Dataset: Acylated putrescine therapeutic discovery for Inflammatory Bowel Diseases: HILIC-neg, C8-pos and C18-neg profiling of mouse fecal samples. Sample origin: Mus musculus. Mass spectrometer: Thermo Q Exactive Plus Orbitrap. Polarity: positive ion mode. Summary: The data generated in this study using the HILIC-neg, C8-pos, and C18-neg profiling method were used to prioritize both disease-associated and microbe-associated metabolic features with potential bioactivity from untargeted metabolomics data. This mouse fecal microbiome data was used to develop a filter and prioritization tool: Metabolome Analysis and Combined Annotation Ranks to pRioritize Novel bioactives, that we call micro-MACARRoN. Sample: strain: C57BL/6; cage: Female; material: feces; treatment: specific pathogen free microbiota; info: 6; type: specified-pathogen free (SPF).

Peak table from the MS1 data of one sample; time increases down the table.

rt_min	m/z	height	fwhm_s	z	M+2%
5.37	753.616	6.8e5	3	1	-
5.37	389.305	6.2e5	4	1	-
5.38	378.266	1.0e6	5	-	-
5.38	385.346	7.6e5	3	1	-
5.38	392.283	4.4e5	5	-	-
5.38	656.491	3.9e5	6	-	-
5.38	401.197	3.7e5	10	-	-
5.38	471.256	3.1e5	4	-	-
5.38	929.712	2.9e5	3	1	-
5.38	636.460	7.1e5	7	2	-
5.38	353.284	6.8e5	2	-	-
5.38	270.279	3.4e5	6	-	-
5.38	457.240	3.2e5	3	-	-
5.39	351.229	1.7e6	4	1	-
5.39	405.277	8.0e5	4	1	-
5.39	712.514	4.6e5	3	-	-
5.39	394.281	4.2e5	3	-	-
5.39	843.560	3.8e5	5	1	-
5.39	427.389	2.9e5	6	-	-
5.39	623.434	2.9e5	4	-	-
5.40	943.715	1.8e6	3	1	17
5.40	337.167	5.4e5	6	1	39
5.40	942.718	4.6e5	3	-	-
5.40	879.675	3.0e5	4	1	-
5.40	393.278	1.5e6	4	-	-
5.40	349.211	7.2e5	5	-	-
5.40	337.205	4.1e5	7	-	-
5.41	432.383	1.1e6	4	-	-
5.41	480.405	1.1e6	5	1	-
5.41	917.622	8.8e5	5	1	-
5.41	329.247	6.0e5	6	1	-
5.41	378.232	4.7e5	7	-	-
5.41	443.350	6.1e5	6	1	-
5.41	438.394	5.7e5	7	-	-
5.41	421.306	3.4e5	6	-	-
5.41	336.326	1.2e6	8	1	-
5.41	379.215	1.1e6	8	-	-
5.41	428.315	6.3e5	4	1	-
5.41	463.318	4.4e5	3	-	-
5.41	323.257	4.1e5	6	-	-
5.42	423.326	7.6e5	5	1	-
5.42	433.387	3.3e5	4	-	-
5.42	538.034	3.2e5	3	-	-
5.42	365.200	3.6e5	8	-	-
5.43	923.638	6.9e5	7	1	21
5.43	385.235	4.1e5	11	-	-
5.43	457.331	1.0e6	4	1	-
5.43	479.313	7.6e5	4	-	-
5.43	361.271	7.0e5	5	-	-
5.43	245.226	4.3e5	4	1	-
5.43	628.437	3.2e5	6	-	-
5.43	247.133	3.1e5	7	-	-
5.43	474.358	2.9e5	4	-	-
5.44	356.315	4.2e5	4	-	-
5.44	351.220	3.6e5	8	-	-
5.44	311.294	3.0e5	4	-	-
5.45	504.306	4.5e5	4	1	-
5.45	282.251	3.7e5	5	-	-
5.45	627.433	7.2e5	8	-	-
5.46	429.336	6.1e5	4	1	-
5.46	308.295	5.4e5	6	1	-
5.46	558.385	3.4e5	4	3	-
5.46	499.339	5.5e5	5	1	-
5.47	273.257	1.4e6	3	1	-
5.47	257.267	5.9e5	32	-	-
5.47	394.331	3.5e5	4	1	-
5.47	525.341	3.8e5	8	1	-
5.48	584.542	4.7e5	3	1	-
5.48	290.284	5.0e5	4	1	-
5.48	313.250	3.4e5	3	1	-
5.48	689.404	3.0e5	6	-	-
5.49	387.182	8.1e5	11	-	-
5.49	573.061	3.8e5	6	-	-
5.49	388.342	5.5e5	4	1	-
5.49	258.206	5.0e5	34	-	-
5.49	538.052	3.8e5	7	-	-
5.49	558.051	3.2e5	5	-	-
5.49	393.199	3.1e5	12	-	-
5.50	395.256	4.5e5	5	1	-
5.50	552.393	3.9e5	5	3	-
5.50	776.048	3.5e5	7	1	-
5.50	523.043	4.8e5	7	3	-
5.50	572.726	3.5e5	6	-	-
5.52	753.533	5.7e5	7	2	-
5.52	775.546	4.9e5	6	1	-
5.52	508.367	4.8e5	6	3	-
5.52	537.718	4.3e5	6	-	-
5.52	449.153	3.4e5	6	-	-
5.52	587.736	3.4e5	5	-	-
5.53	709.508	7.8e5	7	2	-
5.53	687.996	6.3e5	7	2	-
5.53	566.349	6.2e5	6	1	-
5.53	797.559	3.3e5	6	-	-
5.53	483.381	3.0e5	5	1	-
5.53	417.368	1.5e6	4	1	4
5.54	250.178	3.6e5	4	-	-
5.54	493.692	3.5e5	7	3	-
5.54	687.494	8.8e5	7	1	-
5.54	424.282	4.8e5	4	-	-
5.54	731.520	6.2e5	7	2	-
